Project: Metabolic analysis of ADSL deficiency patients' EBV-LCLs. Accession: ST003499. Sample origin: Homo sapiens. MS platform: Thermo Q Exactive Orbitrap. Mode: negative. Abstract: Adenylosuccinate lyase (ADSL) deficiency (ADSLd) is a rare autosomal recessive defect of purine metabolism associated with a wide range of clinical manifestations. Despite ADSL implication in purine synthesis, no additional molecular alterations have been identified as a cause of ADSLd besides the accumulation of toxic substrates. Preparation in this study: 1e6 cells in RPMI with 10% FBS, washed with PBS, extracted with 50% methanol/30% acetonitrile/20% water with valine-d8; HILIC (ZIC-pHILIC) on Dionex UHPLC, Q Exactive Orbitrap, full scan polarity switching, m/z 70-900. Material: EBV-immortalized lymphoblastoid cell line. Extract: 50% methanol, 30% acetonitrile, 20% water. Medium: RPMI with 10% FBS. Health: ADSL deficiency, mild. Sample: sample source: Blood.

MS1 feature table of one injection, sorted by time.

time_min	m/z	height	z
18.26	118.958	5.2e5	-
18.26	644.745	3.4e5	-
18.26	578.773	3.3e5	-
18.26	383.856	2.4e5	-
18.26	118.952	1.7e5	-
18.26	378.866	1.5e5	-
18.26	100.992	1.5e5	-
18.26	524.805	1.3e5	-
18.26	82.974	1.2e5	-
18.26	304.861	6.7e4	-
18.28	538.781	6.8e5	-
18.28	472.809	5.6e5	-
18.28	266.914	5.3e5	-
18.28	516.799	4.6e5	-
18.28	272.901	3.6e5	-
18.28	206.929	3.5e5	-
18.28	312.895	2.9e5	-
18.28	424.829	2.8e5	-
18.28	371.847	2.1e5	-
18.28	293.899	1.7e5	-
18.28	187.934	1.7e5	-
18.28	278.882	1.5e5	-
18.28	309.894	1.3e5	-
18.28	344.853	1.3e5	-
18.28	286.917	1.2e5	-
18.28	158.950	1.2e5	-
18.28	872.648	1.1e5	-
18.28	766.684	9.6e4	-
18.28	391.842	8.3e4	-
18.28	540.780	7.3e4	-
18.30	388.853	4.9e5	-
18.30	410.835	3.7e5	-
18.30	554.755	2.9e5	-
18.30	488.783	2.7e5	-
18.30	344.863	2.7e5	-
18.30	660.720	2.3e5	-
18.30	472.834	2.3e5	-
18.30	161.957	2.1e5	-
18.30	450.788	1.7e5	-
18.30	594.747	1.5e5	-
18.30	240.890	1.5e5	-
18.30	180.952	1.4e5	-
18.30	218.927	1.1e5	-
18.30	638.736	1.0e5	-
18.30	510.790	8.5e4	-
18.30	203.929	8.4e4	-
18.30	600.782	7.7e4	-
18.30	282.903	7.1e4	-
18.32	244.932	4.3e5	-
18.32	532.773	2.9e5	-
18.32	288.875	1.9e5	-
18.32	184.947	1.9e5	-
18.32	116.955	1.2e5	-
18.32	280.882	8.7e4	-
18.32	300.872	6.9e4	-
18.32	122.994	6.8e4	-
18.32	328.868	6.3e4	-
18.32	112.962	6.1e4	-
18.34	426.809	3.4e5	-
18.34	488.809	2.0e5	-
18.34	384.817	1.7e5	-
18.34	570.729	1.7e5	-
18.34	125.900	1.5e5	-
18.34	222.903	1.5e5	-
18.34	174.918	1.4e5	-
18.34	390.851	9.6e4	-
18.34	198.963	8.4e4	-
18.36	464.764	4.8e5	-
18.36	344.824	3.6e5	-
18.36	140.940	3.5e5	-
18.36	166.936	2.4e5	-
18.36	548.747	1.8e5	-
18.36	366.870	1.6e5	-
18.36	504.757	1.3e5	-
18.36	526.764	1.2e5	-
18.36	586.702	1.1e5	-
18.36	160.942	1.0e5	-
18.36	406.824	9.5e4	-
18.36	216.931	9.0e4	-
18.36	160.955	8.0e4	-
18.36	550.745	7.9e4	-
18.36	506.780	6.1e4	-
18.36	520.730	5.6e4	-
18.38	404.826	6.2e5	-
18.38	238.898	3.7e5	-
18.38	480.738	2.8e5	-
18.38	442.783	2.6e5	-
18.38	400.790	1.7e5	-
18.38	466.762	1.6e5	-
18.38	360.837	1.4e5	-
18.38	482.736	1.4e5	-
18.38	256.864	1.1e5	-
18.38	184.936	8.8e4	-
18.38	384.843	8.6e4	-
18.38	338.845	8.4e4	-
18.38	285.875	7.7e4	-
18.38	626.722	6.3e4	-
18.41	420.801	6.0e5	-
18.41	398.792	5.1e5	-
18.41	292.828	5.1e5	-
18.41	100.965	3.9e5	-
18.41	382.844	2.7e5	-
18.41	144.954	2.6e5	-
18.41	74.968	2.5e5	-
18.41	360.798	2.4e5	-
18.41	172.926	2.4e5	-
18.41	177.931	2.4e5	-
18.41	564.721	2.2e5	-
18.41	422.799	2.1e5	-
18.41	196.906	2.0e5	-
18.41	300.860	1.9e5	-
18.41	414.766	1.8e5	-
18.41	504.783	1.8e5	-
18.41	262.904	1.7e5	-
18.41	520.757	1.7e5	-
18.41	458.758	1.7e5	-
18.41	294.826	1.3e5	-
18.41	182.910	1.3e5	-
18.41	444.781	9.8e4	-
18.41	304.849	8.6e4	-
18.41	360.827	8.5e4	-
18.41	542.738	7.0e4	-
18.41	97.965	6.7e4	-
18.41	240.858	6.4e4	-
18.41	648.702	5.7e4	-
18.41	642.695	5.2e4	-
18.41	498.711	4.9e4	-
18.43	298.862	7.0e5	-
18.43	141.974	6.9e5	-
18.43	97.984	4.8e5	-
18.43	238.889	4.2e5	-
18.43	119.002	2.8e5	-
18.43	398.818	2.5e5	-
18.43	156.913	2.5e5	-
18.43	338.816	2.4e5	-
18.43	436.775	2.2e5	-
18.43	123.981	2.1e5	-
18.43	134.970	1.3e5	-
18.43	496.712	1.3e5	-
18.43	210.882	1.1e5	-
18.43	242.895	1.0e5	-
18.43	360.863	9.6e4	-
18.43	400.817	8.5e4	-
18.43	580.694	8.4e4	-
18.43	460.754	8.1e4	-
18.43	416.764	7.7e4	-
18.43	620.713	7.7e4	-
18.43	224.884	7.3e4	-
18.43	602.676	7.2e4	-
18.43	256.870	6.6e4	-
18.43	283.155	4.9e4	-
18.45	254.872	3.5e5	-
18.45	254.863	3.3e5	-
18.45	218.914	2.4e5	-
18.45	183.965	1.6e5	-
18.45	374.774	1.4e5	-
18.45	438.773	9.2e4	-
18.45	376.801	7.8e4	-
18.45	111.009	7.5e4	-
18.45	152.936	6.5e4	-
18.45	130.975	6.1e4	-
18.45	522.755	5.9e4	-
18.45	160.970	5.8e4	-
18.45	158.937	5.5e4	-
18.47	125.900	1.7e5	-
18.47	116.956	1.4e5	-
18.47	134.926	1.4e5	-
18.47	196.926	1.2e5	-
18.47	160.943	9.7e4	-
18.47	116.947	9.7e4	-
18.47	272.838	8.4e4	-
18.47	160.944	7.5e4	-
18.47	114.980	6.4e4	-
18.47	139.981	6.3e4	-
18.47	294.855	6.2e4	-
18.47	116.967	5.7e4	-
18.47	114.938	5.4e4	-
18.47	200.921	5.3e4	-
18.47	298.877	5.2e4	-
18.47	266.011	4.8e4	-
18.49	123.902	4.1e5	-
18.49	156.939	1.7e5	-
18.49	190.892	1.3e5	-
18.49	194.949	5.4e4	-
18.49	196.867	4.8e4	-
18.53	73.030	4.0e5	-
18.60	125.900	1.4e5	-
18.62	85.030	3.1e5	-
18.64	122.968	6.7e5	-
18.64	432.816	1.6e5	-
18.64	538.781	5.6e4	-
18.64	472.809	5.1e4	-
18.66	99.009	5.6e4	-
18.66	160.849	5.0e4	-
18.68	114.938	6.1e4	-
18.70	416.843	2.1e5	-
18.70	522.807	6.0e4	-
18.72	129.092	4.7e5	-
18.72	350.871	1.8e5	-
18.72	158.944	1.1e5	-
